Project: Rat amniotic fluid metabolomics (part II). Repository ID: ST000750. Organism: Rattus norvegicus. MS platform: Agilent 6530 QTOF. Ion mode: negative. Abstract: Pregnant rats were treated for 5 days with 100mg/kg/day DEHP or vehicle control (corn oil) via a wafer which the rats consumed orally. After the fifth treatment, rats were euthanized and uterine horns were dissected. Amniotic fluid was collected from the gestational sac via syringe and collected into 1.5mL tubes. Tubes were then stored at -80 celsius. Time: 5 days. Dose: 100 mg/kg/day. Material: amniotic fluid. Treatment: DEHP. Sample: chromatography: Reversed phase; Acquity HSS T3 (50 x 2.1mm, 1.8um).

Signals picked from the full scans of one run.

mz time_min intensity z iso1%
147.066 1.56 1.2e4 - -
227.068 1.56 9.2e3 - -
273.073 1.57 1.7e4 1 14
358.161 1.58 1.2e4 - -
103.040 1.59 1.0e4 1 7
263.044 1.60 4.6e4 1 12
144.066 1.60 6.4e3 - -
129.061 1.65 5.8e4 - -
317.099 1.65 6.3e3 - -
164.943 1.69 7.4e3 - -
356.121 1.75 6.6e3 - -
302.066 1.75 3.0e4 - -
304.063 1.75 9.7e3 - -
370.136 1.75 7.4e3 - -
312.095 1.75 7.0e3 - -
145.051 1.76 8.9e3 - -
427.140 1.78 6.0e3 - -
131.035 1.79 1.0e4 - -
267.073 1.81 3.6e4 1 12
160.043 1.84 5.3e4 1 10
218.002 1.84 6.2e3 - -
279.991 1.84 5.3e3 - -
228.031 1.85 1.1e4 - -
215.033 1.93 6.3e3 - -
131.035 2.05 1.1e4 1 7
145.051 2.06 6.6e3 - -
245.114 2.13 6.7e3 - -
115.040 2.16 7.4e4 - -
207.077 2.16 9.6e3 - -
293.054 2.18 7.4e3 1 15
183.027 2.19 7.8e3 - -
365.135 2.26 1.1e4 1 20
174.956 2.32 1.2e4 1 6
188.093 2.41 6.1e3 - -
284.015 2.41 5.8e3 1 15
309.109 2.41 5.7e3 1 20
419.046 2.41 5.4e3 - -
294.030 2.42 9.5e3 - -
131.035 2.42 7.7e3 1 8
344.134 2.42 5.9e3 1 20
445.120 2.43 5.6e3 - -
245.114 2.46 8.2e3 - -
224.027 2.46 5.2e3 - -
164.072 2.47 8.0e5 1 10
188.986 2.47 1.1e5 1 8
683.267 2.47 9.5e4 1 40
712.221 2.47 6.5e4 1 41
232.059 2.47 5.9e4 1 13
564.193 2.47 3.0e4 1 34
329.150 2.47 8.7e3 1 23
147.044 2.47 7.3e3 1 15
351.132 2.48 4.4e4 1 20
413.103 2.48 1.5e4 1 23
260.059 2.48 1.2e4 1 19
419.118 2.48 1.1e4 1 23
532.177 2.48 7.1e3 1 30
593.146 2.48 6.9e3 1 37
583.118 2.48 6.9e3 1 39
538.193 2.48 6.8e3 1 30
222.030 2.49 1.4e4 - -
117.055 2.50 9.0e3 - -
190.984 2.50 6.2e3 - -
300.046 2.52 5.2e3 - -
241.083 2.74 7.2e3 1 14
277.060 2.75 3.5e4 1 14
287.088 2.75 2.1e4 1 15
309.109 2.80 5.3e3 1 21
165.032 2.81 8.7e3 1 7
174.956 2.83 1.4e4 - -
117.056 2.88 9.9e3 1 11
172.991 2.99 4.5e4 1 8
354.078 3.16 6.3e3 - -
348.061 3.25 7.8e3 - -
276.062 3.27 1.6e4 1 14
700.289 3.27 1.4e4 1 31
88.041 3.27 9.1e3 - -
338.049 3.27 6.1e3 - -
517.155 3.27 6.0e3 - -
218.104 3.28 1.1e6 1 10
437.215 3.28 6.6e5 1 19
459.197 3.28 1.2e5 1 21
254.080 3.28 7.6e4 1 10
694.272 3.28 1.4e4 1 29
316.071 3.28 8.4e3 1 13
521.166 3.28 7.4e3 1 26
527.180 3.28 5.9e3 1 28
935.364 3.28 5.4e3 1 44
286.091 3.29 4.2e4 1 13
212.002 3.31 6.1e3 1 18
174.956 3.42 1.5e4 1 5
117.056 3.51 2.4e4 1 7
218.103 3.53 1.9e4 - -
333.040 3.53 6.5e3 1 18
299.070 3.55 6.1e3 - -
271.070 3.56 2.7e4 1 15
491.121 3.56 5.4e3 - -
261.041 3.57 1.7e4 1 16
203.083 3.58 2.9e5 1 13
407.172 3.58 5.7e4 1 26
429.154 3.58 3.3e4 1 27
239.060 3.58 1.5e4 - -
411.162 3.58 1.0e4 1 25
241.055 3.58 9.3e3 1 18
433.145 3.58 6.7e3 1 23
202.108 3.59 4.4e4 - -
273.064 3.59 1.1e4 - -
238.085 3.59 1.0e4 - -
181.050 3.81 1.4e4 1 11
203.002 3.81 9.0e3 1 8
254.081 3.86 6.4e4 1 14
218.105 3.86 5.6e4 1 12
264.110 3.86 9.5e3 1 16
131.070 4.27 5.5e3 - -
187.014 4.30 7.8e3 1 8
129.056 4.31 2.0e5 1 7
197.043 4.31 1.9e4 1 8
281.101 4.31 1.0e4 1 16
153.019 4.39 9.7e3 1 10
332.059 4.47 1.2e4 1 14
259.130 4.58 2.0e4 1 15
129.056 4.71 3.8e5 1 7
281.101 4.71 2.4e4 1 15
187.014 4.71 1.1e4 1 10
197.043 4.72 2.8e4 1 8
259.013 4.72 8.0e3 - -
178.050 4.78 8.0e3 1 18
232.119 4.99 8.6e3 1 13
293.114 5.03 1.3e4 1 18
137.037 5.29 2.6e4 1 8
205.024 5.29 2.3e4 1 11
266.995 5.29 7.0e3 1 12
297.064 5.30 1.9e4 1 17
194.996 5.30 1.1e4 1 9
187.007 5.39 6.1e3 1 12
168.989 5.52 6.0e4 1 4
212.979 5.52 8.3e4 1 5
411.126 5.65 7.4e3 1 19
243.080 6.27 9.9e3 1 16
361.129 6.37 1.3e4 1 23
345.134 6.61 1.7e4 1 23
165.055 7.05 6.2e3 - -
112.986 7.06 2.1e4 - -
172.097 7.15 5.4e3 - -
345.135 7.42 5.9e4 1 21
413.122 7.42 6.5e3 1 24
165.032 7.49 5.3e3 - -
145.042 7.64 8.0e3 1 10
206.082 7.70 5.5e3 - -
242.943 7.89 5.4e3 - -
201.023 8.15 7.5e4 1 10
137.024 8.21 1.9e4 1 10
201.108 8.22 5.3e3 - -
202.108 8.23 5.5e3 1 14
173.081 8.27 6.9e3 1 11
174.956 8.43 1.9e4 - -
543.080 8.48 5.4e3 - -
414.125 8.49 1.3e4 - -
345.135 8.53 1.4e6 1 21
691.278 8.53 1.4e6 1 45
713.260 8.53 2.0e5 1 41
381.111 8.53 1.1e5 1 21
693.509 8.53 7.8e3 - -
816.142 8.53 5.8e3 1 49
775.229 8.53 1.0e4 1 45
413.122 8.56 5.7e4 - -
475.092 8.56 1.3e4 - -
781.243 8.56 8.1e3 1 44
403.093 8.57 1.3e4 1 24
481.110 8.58 1.0e4 1 24
236.092 8.72 6.0e3 - -
347.151 8.94 1.7e5 1 20
415.138 8.94 2.3e4 1 23
383.127 8.94 1.7e4 1 24
695.307 8.94 8.8e3 1 43
405.108 8.94 6.6e3 1 20
483.125 8.94 5.6e3 1 27
477.108 8.94 5.3e3 1 23
297.098 9.28 1.4e4 1 17
487.305 10.00 7.8e3 1 31
187.097 10.78 2.5e4 1 10
359.125 11.90 8.1e3 1 23
228.160 14.21 7.9e3 1 16
411.157 14.54 5.2e3 1 24
293.139 14.55 8.1e3 1 19
421.187 14.55 5.7e3 1 29
251.092 14.55 5.2e3 1 21
291.124 14.70 5.3e3 1 20
119.036 14.77 1.1e4 - -
253.144 14.92 1.0e4 1 16
221.118 15.11 6.6e3 1 18
193.087 15.16 6.2e3 1 14
277.143 15.35 5.8e3 1 19
982.989 15.35 5.3e3 1 20
293.140 15.45 6.9e3 1 20
313.119 15.66 6.8e3 1 19
514.284 15.72 7.5e3 - -
966.001 15.78 2.0e4 1 20
159.102 15.81 4.6e4 1 9
307.119 15.81 2.7e4 1 18
329.101 15.81 7.1e3 1 20
